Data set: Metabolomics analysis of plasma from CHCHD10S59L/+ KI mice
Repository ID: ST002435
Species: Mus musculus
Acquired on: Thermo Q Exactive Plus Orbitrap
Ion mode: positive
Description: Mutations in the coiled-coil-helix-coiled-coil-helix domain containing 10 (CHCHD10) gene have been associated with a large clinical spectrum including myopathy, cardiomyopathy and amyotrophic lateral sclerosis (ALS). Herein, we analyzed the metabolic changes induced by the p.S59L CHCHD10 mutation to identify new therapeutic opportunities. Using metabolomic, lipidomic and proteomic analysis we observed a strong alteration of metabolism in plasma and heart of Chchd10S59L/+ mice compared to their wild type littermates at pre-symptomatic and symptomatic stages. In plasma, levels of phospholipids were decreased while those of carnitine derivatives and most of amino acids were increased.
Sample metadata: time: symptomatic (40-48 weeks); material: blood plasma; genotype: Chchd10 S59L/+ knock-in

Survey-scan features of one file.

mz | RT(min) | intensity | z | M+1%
808.234 | 0.96 | 4.1e6 | 1 | 60
668.076 | 0.97 | 4.5e6 | 1 | 48
738.155 | 0.97 | 3.3e6 | 1 | 51
134.060 | 1.06 | 4.4e6 | 1 | 9
293.212 | 1.11 | 1.5e7 | 1 | 18
311.223 | 1.11 | 5.9e6 | 1 | 20
696.597 | 1.11 | 5.0e6 | 1 | 53
663.573 | 1.11 | 3.3e6 | 1 | 50
383.332 | 1.11 | 2.0e7 | 1 | 29
295.228 | 1.11 | 1.1e7 | 1 | 22
698.611 | 1.11 | 5.7e6 | 1 | 48
768.580 | 1.11 | 3.8e6 | 1 | 48
319.228 | 1.11 | 3.0e6 | 1 | 25
369.353 | 1.13 | 9.8e7 | 1 | 29
367.337 | 1.13 | 1.2e7 | 1 | 29
663.456 | 1.13 | 3.8e6 | 1 | 49
333.207 | 1.13 | 3.9e6 | 1 | 21
351.218 | 1.13 | 3.7e6 | 1 | 26
654.334 | 1.14 | 3.5e7 | 1 | 35
637.307 | 1.14 | 2.2e7 | 1 | 38
527.338 | 1.14 | 4.0e6 | 1 | 39
472.335 | 1.15 | 3.5e6 | 1 | 35
319.191 | 1.17 | 4.5e6 | 1 | 23
176.107 | 1.17 | 3.5e6 | 1 | 15
133.101 | 1.18 | 5.1e7 | 1 | 10
189.113 | 1.18 | 2.6e7 | 1 | 9
149.096 | 1.18 | 1.9e7 | 1 | 13
530.349 | 1.18 | 1.4e7 | 1 | 33
429.374 | 1.18 | 1.3e7 | - | -
171.102 | 1.18 | 1.2e7 | - | -
147.081 | 1.18 | 1.1e7 | 1 | 11
91.055 | 1.18 | 6.2e6 | 1 | 8
105.070 | 1.18 | 5.8e6 | - | -
335.186 | 1.18 | 4.7e6 | 1 | 29
485.291 | 1.19 | 4.0e8 | 1 | 32
502.318 | 1.19 | 2.1e8 | 1 | 32
337.202 | 1.19 | 4.9e7 | 1 | 21
467.281 | 1.19 | 5.7e6 | 1 | 29
127.076 | 1.19 | 2.7e6 | - | -
353.197 | 1.19 | 2.3e7 | 1 | 19
351.181 | 1.19 | 6.9e6 | 1 | 19
501.286 | 1.19 | 6.3e6 | - | -
303.233 | 1.19 | 6.1e6 | 1 | 21
422.401 | 1.19 | 3.4e6 | 1 | 29
116.053 | 1.19 | 3.1e6 | - | -
410.401 | 1.19 | 7.1e6 | 1 | 30
340.359 | 1.19 | 4.4e6 | 1 | 23
430.377 | 1.19 | 4.1e6 | - | -
366.374 | 1.19 | 3.9e6 | 1 | 26
483.276 | 1.19 | 3.8e6 | 1 | 41
321.316 | 1.19 | 3.1e6 | - | -
338.343 | 1.20 | 1.7e8 | 1 | 23
401.343 | 1.20 | 2.8e7 | 1 | 31
228.196 | 1.20 | 2.3e7 | 1 | 17
175.149 | 1.20 | 3.3e6 | - | -
312.327 | 1.20 | 1.2e7 | 1 | 24
173.133 | 1.20 | 5.8e6 | - | -
208.170 | 1.20 | 5.0e6 | 1 | 18
393.287 | 1.21 | 7.3e7 | 1 | 22
376.260 | 1.21 | 6.8e7 | 1 | 22
226.181 | 1.21 | 2.7e7 | 1 | 14
310.311 | 1.21 | 1.4e7 | - | -
244.191 | 1.21 | 1.3e7 | - | -
118.066 | 1.21 | 8.1e6 | - | -
209.154 | 1.21 | 7.5e6 | 1 | 18
142.123 | 1.21 | 6.6e6 | - | -
193.159 | 1.21 | 3.6e6 | - | -
67.055 | 1.21 | 3.4e6 | - | -
619.616 | 1.21 | 8.7e6 | 1 | 46
238.100 | 1.21 | 4.8e6 | - | -
191.143 | 1.21 | 4.4e6 | - | -
181.159 | 1.21 | 2.8e6 | - | -
149.133 | 1.22 | 3.4e6 | - | -
565.568 | 1.22 | 9.6e6 | 1 | 40
198.186 | 1.22 | 8.4e6 | 1 | 14
163.148 | 1.22 | 5.5e6 | 1 | 12
311.314 | 1.22 | 3.2e6 | - | -
282.280 | 1.23 | 2.8e9 | 1 | 20
284.295 | 1.23 | 1.8e8 | 1 | 21
265.253 | 1.23 | 7.4e7 | 1 | 18
563.553 | 1.23 | 7.4e7 | 1 | 40
352.322 | 1.23 | 3.5e7 | 1 | 27
118.066 | 1.23 | 1.5e7 | 1 | 12
561.537 | 1.23 | 9.7e6 | 1 | 40
336.327 | 1.23 | 7.5e6 | 1 | 29
212.201 | 1.23 | 6.2e6 | 1 | 14
354.338 | 1.23 | 4.8e6 | 1 | 32
97.102 | 1.23 | 4.0e6 | - | -
165.128 | 1.23 | 3.4e6 | - | -
424.380 | 1.23 | 3.3e6 | 1 | 38
398.243 | 1.23 | 3.3e6 | - | -
216.160 | 1.23 | 3.3e6 | - | -
83.086 | 1.23 | 3.0e6 | - | -
198.149 | 1.23 | 3.0e6 | - | -
188.129 | 1.23 | 5.7e7 | 1 | 8
247.243 | 1.23 | 2.1e7 | 1 | 21
501.326 | 1.23 | 1.8e7 | - | -
125.097 | 1.23 | 1.6e7 | - | -
107.086 | 1.23 | 1.4e7 | 1 | 9
152.107 | 1.23 | 8.4e6 | 1 | 15
81.071 | 1.23 | 7.6e6 | - | -
137.096 | 1.23 | 6.4e6 | - | -
93.071 | 1.23 | 5.6e6 | - | -
200.165 | 1.23 | 5.3e6 | 1 | 15
111.081 | 1.23 | 4.7e6 | - | -
240.233 | 1.23 | 4.4e6 | - | -
114.092 | 1.23 | 4.4e6 | - | -
147.117 | 1.23 | 4.0e6 | - | -
210.149 | 1.23 | 3.8e6 | - | -
326.306 | 1.23 | 3.3e6 | - | -
128.107 | 1.23 | 3.0e6 | - | -
270.280 | 1.23 | 2.8e6 | - | -
172.134 | 1.23 | 1.3e8 | 1 | 9
170.118 | 1.23 | 6.6e7 | 1 | 10
109.102 | 1.23 | 5.9e7 | 1 | 9
155.107 | 1.23 | 4.6e7 | 1 | 10
153.091 | 1.23 | 2.8e7 | 1 | 10
135.081 | 1.23 | 2.6e7 | 1 | 12
142.123 | 1.23 | 2.4e7 | 1 | 11
537.537 | 1.23 | 1.6e7 | 1 | 36
173.118 | 1.23 | 1.1e7 | 1 | 15
119.086 | 1.23 | 7.3e6 | 1 | 13
611.538 | 1.23 | 7.2e6 | 1 | 46
226.217 | 1.23 | 5.7e6 | - | -
117.070 | 1.23 | 5.6e6 | - | -
149.133 | 1.23 | 5.4e6 | - | -
69.071 | 1.23 | 3.3e6 | - | -
79.055 | 1.23 | 2.9e6 | - | -
67.055 | 1.24 | 9.3e6 | - | -
415.213 | 1.24 | 8.3e6 | 1 | 29
182.154 | 1.24 | 6.6e6 | - | -
659.523 | 1.24 | 5.6e6 | - | -
184.170 | 1.24 | 5.0e6 | - | -
256.264 | 1.24 | 4.7e8 | 1 | 17
118.066 | 1.24 | 1.3e7 | - | -
123.117 | 1.24 | 4.1e6 | - | -
280.264 | 1.25 | 2.6e8 | 1 | 18
263.238 | 1.25 | 3.9e7 | 1 | 19
387.194 | 1.25 | 2.2e7 | 1 | 18
324.291 | 1.25 | 8.3e6 | - | -
169.123 | 1.25 | 5.4e6 | - | -
297.290 | 1.25 | 3.6e6 | - | -
121.102 | 1.25 | 4.2e6 | - | -
299.260 | 1.25 | 3.5e6 | - | -
310.275 | 1.25 | 3.4e6 | 1 | 20
298.275 | 1.26 | 1.4e8 | 1 | 19
333.301 | 1.26 | 3.4e6 | - | -
350.328 | 1.26 | 3.3e6 | - | -
139.112 | 1.26 | 2.9e6 | - | -
228.233 | 1.26 | 2.4e7 | 1 | 15
318.241 | 1.26 | 1.2e7 | 1 | 23
233.227 | 1.26 | 1.1e7 | 1 | 21
156.139 | 1.26 | 1.1e7 | 1 | 11
245.227 | 1.26 | 1.1e7 | 1 | 25
281.248 | 1.26 | 5.3e6 | - | -
208.134 | 1.26 | 5.3e6 | 1 | 20
459.279 | 1.26 | 3.2e6 | 1 | 32
296.259 | 1.27 | 1.1e9 | 1 | 20
279.233 | 1.27 | 8.7e7 | 1 | 20
339.302 | 1.27 | 1.7e7 | 1 | 23
261.222 | 1.27 | 1.3e7 | 1 | 23
284.259 | 1.27 | 4.5e6 | - | -
243.211 | 1.27 | 4.3e6 | - | -
251.238 | 1.27 | 8.9e6 | 1 | 19
153.128 | 1.27 | 3.3e6 | - | -
414.323 | 1.27 | 2.8e6 | - | -
277.101 | 1.27 | 2.0e7 | 1 | 17
282.244 | 1.27 | 1.3e7 | 1 | 18
200.201 | 1.27 | 7.9e6 | 1 | 17
270.244 | 1.28 | 1.8e7 | 1 | 18
394.354 | 1.28 | 1.2e7 | 1 | 24
377.327 | 1.28 | 7.5e6 | 1 | 22
294.216 | 1.28 | 3.0e6 | - | -
341.317 | 1.28 | 7.5e6 | 1 | 23
268.228 | 1.28 | 3.7e6 | - | -
278.249 | 1.29 | 2.9e7 | 1 | 21
275.202 | 1.29 | 5.1e6 | 1 | 22
310.238 | 1.30 | 1.0e8 | 1 | 19
292.228 | 1.30 | 7.1e7 | 1 | 19
254.212 | 1.30 | 1.9e7 | 1 | 15
293.212 | 1.30 | 1.6e7 | - | -
435.396 | 1.30 | 1.4e7 | 1 | 32
380.338 | 1.30 | 5.4e6 | 1 | 21
146.081 | 1.30 | 5.3e6 | - | -
363.311 | 1.30 | 4.3e6 | - | -
237.185 | 1.30 | 3.8e6 | 1 | 20
458.349 | 1.30 | 7.2e6 | 1 | 31
409.380 | 1.30 | 4.1e6 | 1 | 24
228.196 | 1.31 | 3.6e7 | 1 | 14
240.196 | 1.31 | 1.2e7 | 1 | 13
254.248 | 1.31 | 7.1e6 | 1 | 17
193.159 | 1.31 | 5.5e6 | 1 | 16
175.149 | 1.31 | 4.9e6 | 1 | 16
242.212 | 1.31 | 4.4e6 | - | -
211.170 | 1.31 | 3.5e6 | 1 | 19
312.254 | 1.31 | 2.7e7 | 1 | 20
314.270 | 1.31 | 2.6e7 | 1 | 21
452.396 | 1.31 | 2.9e6 | 1 | 25
425.412 | 1.31 | 2.8e6 | 1 | 35
196.170 | 1.31 | 2.8e6 | - | -
294.244 | 1.32 | 1.3e8 | 1 | 19
276.233 | 1.32 | 1.7e7 | 1 | 20
357.312 | 1.32 | 3.6e6 | 1 | 20
355.296 | 1.32 | 2.8e6 | - | -
438.380 | 1.32 | 1.6e7 | 1 | 26
277.217 | 1.32 | 1.5e7 | 1 | 22
144.139 | 1.32 | 1.1e7 | 1 | 10
214.181 | 1.32 | 9.0e6 | 1 | 14
203.140 | 1.32 | 5.0e6 | - | -
328.249 | 1.32 | 4.8e6 | 1 | 20
315.135 | 1.32 | 3.0e6 | 1 | 22
245.150 | 1.33 | 1.9e7 | 1 | 13
254.095 | 1.33 | 1.1e7 | 1 | 15
393.195 | 1.33 | 8.4e6 | 1 | 21
142.159 | 1.33 | 6.0e6 | 1 | 9
226.181 | 1.33 | 3.7e7 | 1 | 14
244.191 | 1.33 | 1.3e7 | 1 | 13
326.233 | 1.33 | 6.3e6 | 1 | 21
200.165 | 1.34 | 2.5e7 | 1 | 12
424.365 | 1.34 | 8.3e6 | 1 | 24
449.375 | 1.34 | 3.4e6 | 1 | 31
183.139 | 1.34 | 4.9e6 | 1 | 11
212.165 | 1.35 | 1.2e7 | 1 | 13
316.286 | 1.35 | 5.7e6 | 1 | 19
502.375 | 1.35 | 7.2e6 | 1 | 30
210.149 | 1.35 | 3.7e7 | 1 | 13
228.160 | 1.35 | 3.2e7 | 1 | 14
182.154 | 1.35 | 2.9e7 | 1 | 10
202.144 | 1.35 | 1.7e7 | 1 | 11
186.149 | 1.35 | 1.5e7 | 1 | 10
147.117 | 1.35 | 1.2e7 | 1 | 12
165.128 | 1.35 | 1.2e7 | 1 | 11
439.391 | 1.35 | 9.5e6 | 1 | 29
199.145 | 1.35 | 7.5e6 | 1 | 11
226.144 | 1.35 | 5.6e6 | 1 | 12
123.117 | 1.35 | 4.1e6 | - | -
268.228 | 1.35 | 4.0e6 | 1 | 21
195.138 | 1.35 | 3.8e6 | 1 | 12
169.123 | 1.35 | 3.0e6 | - | -
198.149 | 1.36 | 5.7e7 | 1 | 12
135.117 | 1.36 | 1.5e7 | 1 | 10
181.123 | 1.36 | 1.0e7 | 1 | 15
216.160 | 1.36 | 7.0e6 | 1 | 11
181.026 | 1.36 | 5.8e6 | - | -
163.112 | 1.36 | 4.5e6 | 1 | 11
152.144 | 1.36 | 4.3e6 | 1 | 9
170.154 | 1.36 | 3.9e6 | 1 | 12
153.128 | 1.36 | 3.8e6 | 1 | 14
482.407 | 1.36 | 8.5e6 | 1 | 27
171.150 | 1.36 | 8.0e6 | - | -
207.160 | 1.36 | 5.1e6 | - | -
155.107 | 1.37 | 1.4e8 | 1 | 9
137.096 | 1.37 | 1.4e7 | 1 | 10
119.086 | 1.37 | 1.2e7 | 1 | 10
127.112 | 1.37 | 4.1e6 | - | -
172.134 | 1.38 | 3.6e8 | 1 | 9
109.102 | 1.38 | 1.5e8 | 1 | 9
173.118 | 1.38 | 2.7e7 | 1 | 10
67.055 | 1.38 | 1.7e7 | 1 | 7
468.391 | 1.38 | 4.8e6 | 1 | 24
111.081 | 1.38 | 3.7e6 | - | -
174.055 | 1.38 | 2.9e6 | - | -
83.086 | 1.38 | 2.8e6 | - | -
107.086 | 1.38 | 1.9e7 | 1 | 10
118.066 | 1.38 | 1.8e7 | 1 | 10
184.134 | 1.38 | 5.9e6 | 1 | 12
105.071 | 1.38 | 5.6e6 | 1 | 10
367.297 | 1.38 | 5.1e6 | 1 | 32
117.070 | 1.38 | 4.3e6 | - | -
154.123 | 1.38 | 4.1e6 | - | -
91.055 | 1.38 | 3.5e6 | - | -
93.071 | 1.38 | 3.5e6 | - | -
97.102 | 1.38 | 3.3e6 | - | -
170.118 | 1.39 | 3.5e8 | 1 | 10
188.129 | 1.39 | 7.0e7 | 1 | 10
142.123 | 1.39 | 6.7e7 | 1 | 9
353.281 | 1.39 | 3.1e7 | 1 | 22
381.312 | 1.39 | 2.2e7 | 1 | 25
125.097 | 1.39 | 2.2e7 | 1 | 8
153.091 | 1.39 | 2.1e7 | 1 | 10
297.255 | 1.39 | 1.9e7 | 1 | 16
152.107 | 1.39 | 1.8e7 | 1 | 9
530.316 | 1.39 | 1.6e7 | 1 | 31
365.281 | 1.39 | 6.9e6 | 1 | 22
526.433 | 1.39 | 5.3e6 | 1 | 26
351.265 | 1.39 | 4.5e6 | 1 | 27
512.417 | 1.39 | 4.0e6 | 1 | 34
426.323 | 1.39 | 3.5e6 | 1 | 22
546.402 | 1.39 | 3.5e6 | 1 | 43
327.265 | 1.39 | 3.3e6 | - | -
570.459 | 1.39 | 3.2e6 | 1 | 34
171.102 | 1.39 | 2.9e6 | - | -
367.260 | 1.39 | 2.8e6 | 1 | 23
516.300 | 1.39 | 2.8e6 | 1 | 23
124.113 | 1.39 | 5.3e7 | 1 | 9
158.118 | 1.39 | 3.6e7 | 1 | 8
95.086 | 1.39 | 2.7e7 | 1 | 10
308.223 | 1.39 | 2.6e7 | 1 | 21
339.265 | 1.39 | 1.7e7 | 1 | 20
141.091 | 1.39 | 1.6e7 | 1 | 8
135.081 | 1.39 | 1.4e7 | 1 | 12
556.444 | 1.39 | 3.5e6 | 1 | 27
79.055 | 1.39 | 2.8e6 | - | -
325.249 | 1.39 | 6.6e8 | 1 | 20
341.244 | 1.39 | 2.5e7 | - | -
290.212 | 1.39 | 1.4e7 | 1 | 18
273.186 | 1.39 | 6.0e6 | 1 | 19
291.196 | 1.39 | 5.0e6 | 1 | 20
272.202 | 1.39 | 4.1e6 | 1 | 23
262.217 | 1.39 | 3.6e6 | 1 | 18
347.232 | 1.40 | 2.5e7 | 1 | 18
210.110 | 1.40 | 4.6e6 | - | -
363.205 | 1.40 | 3.7e6 | 1 | 18
342.248 | 1.41 | 4.8e6 | 1 | 14
240.079 | 1.41 | 4.0e6 | 1 | 18
311.234 | 1.42 | 1.1e8 | 1 | 20
339.229 | 1.42 | 4.3e7 | 1 | 21
333.216 | 1.43 | 5.5e6 | 1 | 19
294.207 | 1.43 | 3.8e6 | 1 | 22
478.365 | 1.43 | 2.9e6 | 1 | 29
156.102 | 1.44 | 5.9e6 | - | -
361.211 | 1.45 | 3.9e6 | - | -
309.218 | 1.46 | 5.0e6 | 1 | 21
349.211 | 1.46 | 3.6e6 | 1 | 20
122.097 | 1.46 | 3.5e6 | - | -
327.229 | 1.46 | 2.7e7 | 1 | 19
143.107 | 1.47 | 7.0e6 | - | -
160.134 | 1.47 | 3.4e7 | 1 | 9
167.107 | 1.47 | 7.0e6 | 1 | 13
231.106 | 1.48 | 3.4e7 | 1 | 11
105.034 | 1.50 | 1.4e7 | 1 | 8
180.066 | 1.51 | 1.2e7 | 1 | 11
174.113 | 1.51 | 4.2e6 | 1 | 9
114.092 | 1.53 | 3.0e6 | - | -
370.307 | 1.54 | 1.0e7 | 1 | 22
121.029 | 1.54 | 4.2e6 | 1 | 9
386.138 | 1.57 | 9.0e6 | 1 | 19
160.097 | 1.57 | 3.1e6 | 1 | 7
356.292 | 1.57 | 3.0e6 | 1 | 22
220.119 | 1.59 | 1.5e7 | 1 | 10
114.092 | 1.59 | 2.9e6 | - | -
254.095 | 1.60 | 4.4e6 | 1 | 13
297.218 | 1.62 | 7.4e6 | - | -
242.139 | 1.62 | 2.8e6 | - | -
325.213 | 1.64 | 5.6e6 | - | -
170.118 | 1.65 | 9.3e6 | 1 | 10
184.134 | 1.65 | 3.1e6 | 1 | 10
323.234 | 1.65 | 2.6e7 | 1 | 21
146.060 | 1.65 | 8.9e6 | 1 | 11
201.160 | 1.65 | 6.0e6 | 1 | 13
478.365 | 1.65 | 4.3e6 | 1 | 31
329.244 | 1.65 | 4.2e6 | 1 | 18
306.207 | 1.65 | 2.7e6 | 1 | 24
357.239 | 1.66 | 1.5e7 | 1 | 20
287.197 | 1.66 | 3.0e6 | 1 | 11
137.046 | 1.68 | 3.8e6 | 1 | 6
113.035 | 1.68 | 2.6e7 | 1 | 4
146.082 | 1.69 | 1.2e7 | 1 | 8
76.040 | 1.70 | 6.2e6 | - | -
123.056 | 1.70 | 5.4e7 | 1 | 7
250.094 | 1.70 | 2.7e7 | 1 | 12
298.098 | 1.72 | 3.3e6 | 1 | 12
118.087 | 1.73 | 3.0e6 | - | -
159.052 | 1.75 | 4.2e6 | 1 | 6
139.076 | 1.76 | 3.1e6 | - | -
156.102 | 1.78 | 1.6e7 | 1 | 9
186.113 | 1.79 | 4.6e6 | - | -
122.097 | 1.85 | 3.6e6 | - | -
115.051 | 1.86 | 6.4e6 | 1 | 5
133.061 | 1.86 | 3.7e6 | - | -
90.056 | 1.86 | 2.7e6 | 1 | 3
153.066 | 1.87 | 3.9e6 | 1 | 8
326.379 | 1.87 | 1.4e7 | 1 | 23
121.040 | 1.88 | 1.0e7 | 1 | 8
139.051 | 1.88 | 5.8e6 | 1 | 7
325.249 | 1.89 | 4.0e6 | 1 | 19
240.079 | 1.90 | 4.3e6 | 1 | 13
325.250 | 1.91 | 3.2e6 | 1 | 20
446.055 | 1.92 | 2.9e6 | - | -
61.041 | 1.92 | 1.0e8 | 1 | 0
340.048 | 1.93 | 2.8e6 | - | -
338.051 | 1.95 | 3.5e6 | - | -
169.036 | 1.98 | 1.9e7 | 1 | 6
139.051 | 2.01 | 3.4e7 | 1 | 6
153.041 | 2.01 | 7.0e6 | 1 | 5
430.128 | 2.02 | 3.6e6 | - | -
304.301 | 2.04 | 7.4e6 | 1 | 22
155.107 | 2.04 | 3.2e6 | - | -
247.014 | 2.04 | 2.8e6 | - | -
109.102 | 2.04 | 5.4e6 | - | -
199.181 | 2.04 | 4.1e6 | - | -
282.280 | 2.05 | 1.9e7 | 1 | 18
325.249 | 2.05 | 1.7e7 | 1 | 19
296.259 | 2.05 | 8.7e6 | 1 | 19
172.134 | 2.05 | 7.9e6 | 1 | 12
170.118 | 2.05 | 6.3e6 | - | -
280.264 | 2.05 | 3.1e6 | - | -
311.234 | 2.05 | 3.0e6 | - | -
171.150 | 2.06 | 1.2e8 | 1 | 10
214.155 | 2.06 | 8.3e7 | 1 | 11
